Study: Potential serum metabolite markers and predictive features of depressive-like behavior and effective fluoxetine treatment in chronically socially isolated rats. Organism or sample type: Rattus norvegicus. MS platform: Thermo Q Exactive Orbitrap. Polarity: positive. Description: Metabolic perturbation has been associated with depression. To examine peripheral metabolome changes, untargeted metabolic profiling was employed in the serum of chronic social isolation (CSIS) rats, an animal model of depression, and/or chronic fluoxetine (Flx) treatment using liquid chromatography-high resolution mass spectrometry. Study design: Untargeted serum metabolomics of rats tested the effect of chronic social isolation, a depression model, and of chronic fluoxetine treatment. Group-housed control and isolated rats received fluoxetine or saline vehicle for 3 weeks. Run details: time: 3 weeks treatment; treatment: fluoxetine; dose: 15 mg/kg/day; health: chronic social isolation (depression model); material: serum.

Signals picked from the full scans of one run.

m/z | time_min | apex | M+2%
113.107 | 18.73 | 7.1e4 | -
126.102 | 18.84 | 1.2e6 | -
64.016 | 18.84 | 9.0e5 | -
144.982 | 18.84 | 5.3e5 | -
109.076 | 18.84 | 3.1e5 | -
90.976 | 18.84 | 2.2e5 | -
158.964 | 18.84 | 9.6e4 | -
80.948 | 18.84 | 6.3e4 | -
83.080 | 18.84 | 4.7e4 | -
81.047 | 18.84 | 3.1e4 | -
232.117 | 18.84 | 2.3e4 | -
132.081 | 18.84 | 2.2e4 | -
121.065 | 18.84 | 2.0e4 | -
226.089 | 18.84 | 1.9e4 | -
72.081 | 18.90 | 4.8e5 | -
117.138 | 18.90 | 4.4e5 | -
102.055 | 18.90 | 2.6e5 | -
70.065 | 18.90 | 1.9e5 | -
252.126 | 19.01 | 1.4e5 | -
117.066 | 19.01 | 2.2e4 | -
160.075 | 19.01 | 2.0e4 | -
270.191 | 19.01 | 1.9e4 | -
236.164 | 19.01 | 1.8e4 | -
126.127 | 19.06 | 2.8e4 | -
143.154 | 19.06 | 2.5e4 | -
83.052 | 19.12 | 6.4e4 | -
317.218 | 19.12 | 6.1e4 | -
134.081 | 19.12 | 2.6e4 | -
171.149 | 19.17 | 4.8e5 | -
874.447 | 19.17 | 2.1e5 | -
874.697 | 19.17 | 2.0e5 | -
127.012 | 19.17 | 1.7e5 | -
874.195 | 19.17 | 8.8e4 | -
875.197 | 19.17 | 8.1e4 | -
161.164 | 19.17 | 3.1e4 | -
115.094 | 19.17 | 2.5e4 | -
102.055 | 19.23 | 2.6e5 | -
172.144 | 19.23 | 4.0e4 | -
174.160 | 19.23 | 2.6e4 | -
184.144 | 19.23 | 2.2e4 | -
